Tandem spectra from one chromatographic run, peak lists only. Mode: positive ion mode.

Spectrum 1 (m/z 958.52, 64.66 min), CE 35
429.7516 / 93, 432.1075 / 112, 565.5136 / 228, 600.4442 / 200, 670.0864 / 1000, 708.6167 / 172, 709.9913 / 350, 740.6620 / 583, 765.3786 / 121, 866.4972 / 121, 925.3809 / 293, 940.0962 / 229

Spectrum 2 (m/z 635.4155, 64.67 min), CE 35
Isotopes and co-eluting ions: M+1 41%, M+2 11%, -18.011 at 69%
230.8927 / 126, 373.1184 / 133, 426.2311 / 132, 497.6838 / 106, 499.7114 / 107, 504.1740 / 121, 560.3300 / 221, 561.8376 / 223, 564.0151 / 163, 568.8859 / 193, 600.6664 / 188, 617.3294 / 1000, 625.7917 / 183, 626.5049 / 146

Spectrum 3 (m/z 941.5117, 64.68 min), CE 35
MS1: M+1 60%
495.2966 / 337, 500.4462 / 225, 590.8785 / 236, 644.2921 / 408, 727.6668 / 316, 761.0809 / 351, 811.2269 / 273, 827.5361 / 731, 842.3571 / 1000, 853.5922 / 444, 868.6756 / 225, 877.1620 / 223, 902.6629 / 518, 924.3830 / 425

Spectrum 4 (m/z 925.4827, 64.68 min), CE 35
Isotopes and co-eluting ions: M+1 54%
465.4668 / 249, 466.3979 / 257, 616.7059 / 250, 625.7377 / 1000, 637.9282 / 535, 775.4156 / 551, 793.5731 / 417, 812.6419 / 292, 853.9333 / 365, 855.9512 / 332, 864.8408 / 294, 892.5002 / 389, 906.6259 / 772, 907.7110 / 265

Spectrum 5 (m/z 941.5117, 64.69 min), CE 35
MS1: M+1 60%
335.0500 / 392, 433.3577 / 913, 506.5042 / 1000, 538.7089 / 614, 699.6442 / 896, 765.1329 / 921, 768.5230 / 307, 798.6912 / 307, 804.3898 / 587, 820.2767 / 402, 851.0388 / 393, 857.7922 / 420, 921.5817 / 449, 925.6790 / 358

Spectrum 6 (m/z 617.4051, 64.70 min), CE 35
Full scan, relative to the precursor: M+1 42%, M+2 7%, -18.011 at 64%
271.1205 / 161, 272.1240 / 75, 355.3021 / 49, 453.2894 / 116, 467.1802 / 65, 468.1188 / 66, 485.4484 / 80, 494.3956 / 220, 563.6804 / 49, 573.3643 / 70, 585.2606 / 1000, 598.4291 / 94, 599.3422 / 453, 600.2136 / 108

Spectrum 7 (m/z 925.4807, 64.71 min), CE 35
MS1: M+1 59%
652.7640 / 289, 663.4274 / 513, 680.1052 / 240, 681.3784 / 198, 694.0486 / 337, 707.8970 / 714, 754.1265 / 184, 766.9416 / 1000, 793.7867 / 423, 794.5972 / 229, 796.7890 / 310, 808.2436 / 438, 823.6471 / 195, 834.4369 / 354

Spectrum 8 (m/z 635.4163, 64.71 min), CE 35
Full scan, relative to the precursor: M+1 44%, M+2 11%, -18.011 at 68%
373.0634 / 490, 441.4521 / 1000, 447.9379 / 516, 510.2855 / 503, 542.0684 / 875, 562.0595 / 842, 575.5258 / 564, 586.6983 / 677, 605.1962 / 455, 617.4418 / 960, 618.4025 / 431, 624.2568 / 855, 625.8668 / 722, 626.5189 / 729

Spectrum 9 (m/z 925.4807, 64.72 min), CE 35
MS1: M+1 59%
514.3098 / 242, 516.3145 / 183, 739.4905 / 324, 780.1795 / 160, 795.0753 / 337, 802.7016 / 867, 831.4985 / 438, 836.6320 / 196, 855.7454 / 183, 861.7422 / 1000, 897.7242 / 260, 908.5236 / 682, 913.1241 / 400, 918.0097 / 673

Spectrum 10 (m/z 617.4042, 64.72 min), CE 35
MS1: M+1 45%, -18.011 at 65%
271.1685 / 65, 272.2175 / 90, 434.9066 / 59, 452.6501 / 75, 453.3480 / 87, 462.2265 / 73, 473.7672 / 60, 485.6765 / 49, 494.1750 / 167, 526.4183 / 51, 581.6818 / 65, 585.3471 / 1000, 598.8425 / 188, 599.5632 / 327

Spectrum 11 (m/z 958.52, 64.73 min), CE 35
552.2571 / 348, 600.4153 / 701, 609.8428 / 466, 685.7997 / 288, 724.7057 / 426, 757.1299 / 529, 799.7750 / 808, 840.9188 / 1000, 874.3962 / 540, 939.7061 / 432, 940.4691 / 381

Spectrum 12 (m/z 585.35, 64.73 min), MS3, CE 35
208.0863 / 33, 282.8477 / 40, 337.4572 / 178, 367.4893 / 28, 416.3687 / 80, 422.0668 / 60, 442.4493 / 47, 448.8137 / 188, 449.4638 / 101, 450.2217 / 25, 460.3110 / 1000, 462.2445 / 570, 512.5128 / 44, 567.3460 / 99

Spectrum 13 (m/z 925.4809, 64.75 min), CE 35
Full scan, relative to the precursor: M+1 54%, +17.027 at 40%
567.6391 / 523, 617.4676 / 320, 671.4836 / 813, 695.4519 / 423, 727.1937 / 915, 793.6695 / 323, 794.4131 / 872, 808.5833 / 421, 837.5389 / 562, 849.7250 / 625, 851.9191 / 1000, 862.6152 / 380, 876.9461 / 998, 907.5480 / 571

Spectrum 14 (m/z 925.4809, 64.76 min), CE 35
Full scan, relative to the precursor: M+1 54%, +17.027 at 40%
354.0558 / 283, 520.4227 / 545, 682.3323 / 756, 712.5394 / 366, 765.5215 / 555, 779.7098 / 672, 796.6553 / 338, 812.2752 / 833, 817.0953 / 319, 827.3969 / 641, 887.3221 / 703, 903.7666 / 401, 907.5573 / 1000, 908.8159 / 742

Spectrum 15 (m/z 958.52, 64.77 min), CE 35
571.2405 / 515, 600.8281 / 329, 713.2682 / 940, 826.6724 / 605, 827.9417 / 741, 845.6245 / 631, 851.5878 / 843, 856.9399 / 208, 866.4381 / 1000, 930.5740 / 410, 938.7532 / 352, 939.4004 / 463, 940.8668 / 364, 948.7928 / 376

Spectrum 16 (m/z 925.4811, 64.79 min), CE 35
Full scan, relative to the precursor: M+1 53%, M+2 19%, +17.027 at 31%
477.6561 / 191, 647.1526 / 232, 692.6214 / 1000, 721.3301 / 917, 795.4769 / 592, 826.7734 / 260, 868.8061 / 937, 873.5181 / 618, 908.0427 / 568, 909.3882 / 374, 909.9948 / 219

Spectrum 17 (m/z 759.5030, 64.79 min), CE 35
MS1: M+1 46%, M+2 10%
303.1449 / 40, 416.1508 / 111, 487.4368 / 43, 515.2546 / 590, 628.2880 / 1000, 740.8434 / 23, 741.5052 / 93

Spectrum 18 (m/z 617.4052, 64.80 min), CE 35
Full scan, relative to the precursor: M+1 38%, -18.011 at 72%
271.1629 / 81, 329.2144 / 55, 423.3591 / 56, 435.4637 / 120, 453.4026 / 220, 485.3505 / 56, 486.1608 / 70, 494.4796 / 93, 556.3986 / 72, 573.3046 / 76, 581.4543 / 91, 585.2872 / 1000, 598.6768 / 117, 599.4477 / 385

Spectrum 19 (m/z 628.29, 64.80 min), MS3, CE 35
416.1588 / 118, 487.3608 / 38, 515.3143 / 1000, 600.3288 / 65

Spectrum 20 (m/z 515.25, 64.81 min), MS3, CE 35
303.1613 / 202, 416.2545 / 1000, 487.3563 / 216

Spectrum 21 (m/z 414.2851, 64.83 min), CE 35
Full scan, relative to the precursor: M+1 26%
259.2479 / 35, 272.2456 / 21, 274.2481 / 26, 284.2277 / 56, 286.2942 / 28, 304.2550 / 41, 360.3442 / 70, 378.3493 / 688, 396.2632 / 1000

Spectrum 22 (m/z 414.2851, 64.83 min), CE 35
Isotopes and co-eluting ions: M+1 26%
285.1096 / 32, 286.3028 / 23, 305.0783 / 21, 361.3615 / 71, 378.8523 / 322, 396.4065 / 360, 397.3158 / 1000

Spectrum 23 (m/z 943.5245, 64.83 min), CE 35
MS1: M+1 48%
597.7938 / 314, 653.7374 / 264, 682.7132 / 262, 696.7190 / 375, 713.6458 / 337, 791.4575 / 245, 813.7873 / 540, 814.7387 / 278, 835.0474 / 245, 845.0604 / 859, 847.6805 / 290, 861.5692 / 417, 887.9821 / 424, 926.5263 / 1000

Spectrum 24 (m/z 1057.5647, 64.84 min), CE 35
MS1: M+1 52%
539.9645 / 416, 797.4906 / 424, 812.5735 / 373, 828.3708 / 510, 832.2750 / 296, 879.6649 / 1000, 897.6498 / 898, 898.4233 / 329, 926.2416 / 266, 1003.8696 / 286, 1020.2544 / 522, 1025.6932 / 339, 1028.0033 / 706, 1048.0142 / 373

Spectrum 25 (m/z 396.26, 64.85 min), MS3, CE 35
277.2436 / 39, 295.0740 / 23, 360.3654 / 63, 378.3207 / 1000

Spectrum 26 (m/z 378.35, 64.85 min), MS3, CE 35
175.1197 / 75, 180.1685 / 116, 208.0849 / 81, 222.0938 / 355, 226.2652 / 122, 240.0883 / 272, 241.2280 / 114, 259.2397 / 548, 268.3215 / 88, 277.2731 / 241, 314.3298 / 100, 332.2676 / 508, 350.1624 / 115, 360.2714 / 1000

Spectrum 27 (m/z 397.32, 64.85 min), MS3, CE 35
273.0538 / 22, 286.2914 / 21, 361.3484 / 79, 379.3521 / 1000

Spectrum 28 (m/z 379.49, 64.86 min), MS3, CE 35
120.0032 / 120, 162.2033 / 99, 209.1856 / 171, 222.2619 / 98, 223.2386 / 174, 226.3018 / 105, 241.2636 / 145, 242.2824 / 308, 260.1360 / 400, 278.1625 / 206, 297.2727 / 65, 315.5137 / 88, 333.2814 / 709, 361.1894 / 1000

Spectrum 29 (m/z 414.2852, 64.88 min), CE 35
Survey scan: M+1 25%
259.2666 / 29, 272.2143 / 29, 274.1819 / 28, 284.3574 / 29, 286.1735 / 36, 304.3108 / 42, 360.4242 / 66, 378.4098 / 728, 396.2776 / 1000

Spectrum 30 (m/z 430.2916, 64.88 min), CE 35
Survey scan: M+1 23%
299.2325 / 35, 313.2516 / 509, 384.2144 / 310, 394.1228 / 25, 412.2515 / 1000

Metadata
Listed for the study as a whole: food metagenome, blank sample
Mass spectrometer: LTQ-FT (Thermo Fisher Scientific)
Run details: organism: food metagenome; food: Natto
Title: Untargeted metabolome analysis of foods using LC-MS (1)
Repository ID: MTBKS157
